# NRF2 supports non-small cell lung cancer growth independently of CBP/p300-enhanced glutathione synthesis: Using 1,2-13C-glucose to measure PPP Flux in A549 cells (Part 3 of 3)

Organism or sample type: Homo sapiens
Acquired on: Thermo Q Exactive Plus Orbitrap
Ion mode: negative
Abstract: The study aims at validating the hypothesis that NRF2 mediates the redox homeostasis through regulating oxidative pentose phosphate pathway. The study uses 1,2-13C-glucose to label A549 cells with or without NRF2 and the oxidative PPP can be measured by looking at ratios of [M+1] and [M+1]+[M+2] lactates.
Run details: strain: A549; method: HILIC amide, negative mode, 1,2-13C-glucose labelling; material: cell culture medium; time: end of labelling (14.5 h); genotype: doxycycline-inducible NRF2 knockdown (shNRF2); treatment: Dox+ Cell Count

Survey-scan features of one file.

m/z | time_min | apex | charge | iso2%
137.891 | 0.87 | 9.6e4 | - | -
188.985 | 0.87 | 8.6e4 | - | -
107.024 | 0.88 | 4.3e5 | - | -
158.974 | 0.88 | 4.0e5 | - | -
305.215 | 0.88 | 1.4e5 | - | -
107.035 | 0.88 | 1.9e5 | - | -
124.050 | 0.88 | 1.3e5 | - | -
118.040 | 0.88 | 9.0e4 | - | -
100.932 | 0.89 | 5.2e5 | - | -
91.021 | 0.89 | 2.9e5 | - | -
172.990 | 0.89 | 1.4e5 | - | -
281.143 | 0.89 | 8.6e4 | - | -
250.144 | 0.90 | 2.4e5 | - | -
321.174 | 0.90 | 1.9e5 | 1 | -
248.962 | 0.90 | 7.8e5 | - | -
66.008 | 0.90 | 4.5e5 | - | -
431.139 | 0.90 | 1.4e5 | - | -
346.177 | 0.90 | 1.3e5 | - | -
605.479 | 0.90 | 9.7e4 | - | -
291.200 | 0.90 | 8.5e4 | - | -
112.984 | 0.91 | 8.4e5 | - | -
564.344 | 0.91 | 7.6e5 | 1 | 6
529.462 | 0.91 | 7.2e5 | 1 | 9
190.883 | 0.91 | 3.8e5 | - | -
519.405 | 0.91 | 3.7e5 | 1 | -
681.297 | 0.91 | 3.7e5 | 1 | -
471.943 | 0.91 | 2.6e5 | - | -
148.905 | 0.91 | 1.6e5 | - | -
533.421 | 0.91 | 1.5e5 | 1 | -
120.019 | 0.91 | 1.3e5 | - | -
516.406 | 0.91 | 1.0e5 | - | -
77.258 | 0.91 | 1.0e5 | - | -
241.010 | 0.91 | 8.6e4 | - | -
248.846 | 0.91 | 5.6e5 | - | -
156.000 | 0.91 | 3.0e5 | - | -
169.876 | 0.91 | 2.6e5 | - | -
376.285 | 0.91 | 2.6e5 | - | -
257.939 | 0.91 | 2.5e5 | - | -
698.287 | 0.91 | 2.3e5 | 1 | -
489.395 | 0.91 | 2.2e5 | - | -
479.374 | 0.91 | 2.0e5 | 1 | -
200.998 | 0.91 | 1.9e5 | - | -
171.066 | 0.91 | 1.7e5 | - | -
595.542 | 0.91 | 1.6e5 | - | -
678.297 | 0.91 | 1.6e5 | - | -
655.159 | 0.91 | 9.9e4 | - | -
508.281 | 0.91 | 9.4e4 | - | -
671.267 | 0.91 | 9.0e4 | - | -
377.282 | 0.91 | 8.9e4 | - | -
259.936 | 0.91 | 8.9e4 | - | -
415.853 | 0.91 | 8.5e4 | - | -
192.883 | 0.91 | 3.2e5 | - | -
280.945 | 0.91 | 1.4e5 | - | -
359.296 | 0.92 | 4.2e5 | 1 | -
349.251 | 0.92 | 2.5e5 | - | -
213.963 | 0.92 | 2.4e5 | - | -
253.074 | 0.92 | 1.6e5 | - | -
128.009 | 0.92 | 1.2e5 | - | -
199.849 | 0.92 | 1.2e5 | - | -
353.342 | 0.92 | 9.0e4 | - | -
92.994 | 0.92 | 9.0e4 | - | -
479.354 | 0.92 | 9.0e4 | - | -
166.039 | 0.92 | 7.3e5 | - | -
146.907 | 0.92 | 2.6e5 | - | -
249.153 | 0.92 | 2.2e5 | - | -
325.311 | 0.92 | 1.5e5 | - | -
367.358 | 0.92 | 1.3e5 | - | -
144.922 | 0.92 | 1.2e5 | - | -
511.276 | 0.92 | 1.1e5 | - | -
527.235 | 0.93 | 3.3e5 | 1 | -
340.330 | 0.93 | 1.7e5 | - | -
363.184 | 0.93 | 1.5e5 | - | -
226.061 | 0.93 | 1.5e5 | - | -
144.991 | 0.93 | 1.3e5 | - | -
513.219 | 0.93 | 1.2e5 | - | -
447.134 | 0.93 | 1.1e5 | - | -
390.813 | 0.93 | 1.1e5 | - | -
227.058 | 0.93 | 1.1e5 | - | -
423.311 | 0.93 | 9.1e4 | - | -
417.337 | 0.93 | 8.7e4 | - | -
655.421 | 0.93 | 8.7e4 | - | -
235.064 | 0.93 | 2.8e5 | - | -
264.160 | 0.93 | 1.4e5 | - | -
352.858 | 0.93 | 1.3e5 | - | -
183.138 | 0.93 | 1.1e5 | - | -
176.997 | 0.93 | 8.8e4 | - | -
225.061 | 0.94 | 1.2e6 | - | -
311.295 | 0.94 | 9.8e5 | - | -
521.082 | 0.94 | 4.1e5 | - | -
388.816 | 0.94 | 2.1e5 | - | -
467.214 | 0.94 | 9.7e4 | - | -
350.861 | 0.94 | 9.7e4 | - | -
428.873 | 0.94 | 8.3e4 | - | -
388.155 | 0.94 | 6.8e5 | 1 | -
339.327 | 0.94 | 5.9e5 | - | -
249.100 | 0.94 | 4.7e5 | - | -
343.170 | 0.94 | 2.7e5 | - | -
386.819 | 0.94 | 1.6e5 | - | -
403.288 | 0.94 | 1.4e5 | - | -
60.031 | 0.94 | 1.4e5 | - | -
234.158 | 0.94 | 1.2e5 | - | -
171.873 | 0.94 | 1.2e5 | - | -
354.855 | 0.94 | 1.1e5 | - | -
387.097 | 0.94 | 9.7e4 | - | -
145.086 | 0.94 | 9.5e4 | - | -
425.306 | 0.94 | 8.7e4 | - | -
242.176 | 0.94 | 8.6e5 | 1 | -
239.128 | 0.94 | 6.6e5 | - | -
68.994 | 0.94 | 5.3e5 | - | -
108.019 | 0.94 | 3.7e5 | - | -
351.185 | 0.94 | 3.3e5 | - | -
522.083 | 0.94 | 2.6e5 | - | -
225.080 | 0.94 | 1.6e5 | - | -
111.019 | 0.94 | 1.1e5 | - | -
327.233 | 0.94 | 1.0e5 | - | -
399.323 | 0.95 | 1.4e5 | - | -
173.117 | 0.95 | 1.3e5 | - | -
227.165 | 0.95 | 1.0e5 | - | -
197.092 | 0.95 | 8.7e4 | - | -
275.165 | 0.95 | 8.7e4 | - | -
488.238 | 0.95 | 1.1e6 | 1 | -
365.267 | 0.95 | 9.0e5 | 1 | -
233.154 | 0.95 | 5.7e5 | - | -
104.024 | 0.95 | 5.1e5 | - | -
507.030 | 0.95 | 4.9e5 | - | -
390.240 | 0.95 | 3.7e5 | - | -
277.166 | 0.95 | 3.4e5 | - | -
297.280 | 0.95 | 3.0e5 | - | -
70.816 | 0.95 | 2.9e5 | - | -
90.008 | 0.95 | 2.7e5 | - | -
369.301 | 0.95 | 2.3e5 | - | -
431.033 | 0.95 | 2.2e5 | - | -
312.299 | 0.95 | 2.1e5 | - | -
74.989 | 0.95 | 2.1e5 | - | -
326.270 | 0.95 | 1.8e5 | - | -
195.138 | 0.95 | 1.7e5 | - | -
523.080 | 0.95 | 1.5e5 | - | -
263.201 | 0.95 | 1.3e5 | - | -
127.075 | 0.95 | 1.3e5 | - | -
265.181 | 0.95 | 1.3e5 | - | -
419.051 | 0.95 | 1.2e5 | - | -
439.265 | 0.95 | 1.2e5 | - | -
153.022 | 0.95 | 1.1e5 | - | -
434.556 | 0.95 | 9.2e4 | - | -
137.026 | 0.95 | 8.6e4 | - | -
225.007 | 0.96 | 8.4e5 | - | -
376.251 | 0.96 | 8.1e5 | - | -
417.322 | 0.96 | 4.4e5 | - | -
329.270 | 0.96 | 4.0e5 | 1 | -
389.076 | 0.96 | 3.5e5 | - | -
93.000 | 0.96 | 3.1e5 | - | -
433.066 | 0.96 | 3.0e5 | 1 | -
581.049 | 0.96 | 2.9e5 | 1 | 36
92.020 | 0.96 | 2.7e5 | - | -
381.195 | 0.96 | 2.7e5 | - | -
357.014 | 0.96 | 2.5e5 | - | -
167.019 | 0.96 | 2.0e5 | - | -
298.239 | 0.96 | 2.0e5 | - | -
261.813 | 0.96 | 2.0e5 | - | -
345.032 | 0.96 | 2.0e5 | - | -
93.018 | 0.96 | 1.8e5 | - | -
567.535 | 0.96 | 1.8e5 | - | -
118.029 | 0.96 | 1.7e5 | - | -
147.011 | 0.96 | 1.3e5 | - | -
295.264 | 0.96 | 1.2e5 | - | -
101.034 | 0.96 | 1.2e5 | - | -
227.004 | 0.96 | 1.2e5 | - | -
73.170 | 0.96 | 9.9e4 | - | -
374.476 | 0.96 | 9.2e4 | - | -
221.154 | 0.96 | 1.6e5 | - | -
482.783 | 0.96 | 1.6e5 | - | -
207.138 | 0.96 | 1.2e5 | - | -
104.024 | 0.97 | 5.1e5 | - | -
140.985 | 0.97 | 4.2e5 | - | -
539.505 | 0.97 | 4.0e5 | - | -
96.008 | 0.97 | 2.2e5 | - | -
421.299 | 0.97 | 2.0e5 | - | -
523.331 | 0.97 | 2.0e5 | - | -
126.904 | 0.97 | 4.9e5 | - | -
186.113 | 0.97 | 4.2e5 | - | -
279.233 | 0.97 | 3.4e5 | 1 | -
389.291 | 0.97 | 2.6e5 | - | -
259.813 | 0.97 | 2.3e5 | - | -
450.062 | 0.97 | 1.7e5 | - | -
88.969 | 0.97 | 1.7e5 | - | -
66.017 | 0.97 | 1.6e5 | - | -
176.842 | 0.97 | 1.6e5 | - | -
245.057 | 0.97 | 1.4e5 | - | -
226.007 | 0.97 | 1.4e5 | - | -
433.973 | 0.97 | 1.2e5 | - | -
749.497 | 0.97 | 1.1e5 | - | -
155.107 | 0.97 | 1.1e5 | - | -
451.023 | 0.97 | 9.6e4 | - | -
294.982 | 0.97 | 9.0e4 | - | -
219.102 | 0.98 | 1.3e6 | 1 | -
92.024 | 0.98 | 1.1e6 | - | -
179.037 | 0.98 | 9.4e5 | - | -
298.046 | 0.98 | 9.3e5 | - | -
237.149 | 0.98 | 7.2e5 | 1 | -
301.238 | 0.98 | 4.9e5 | - | -
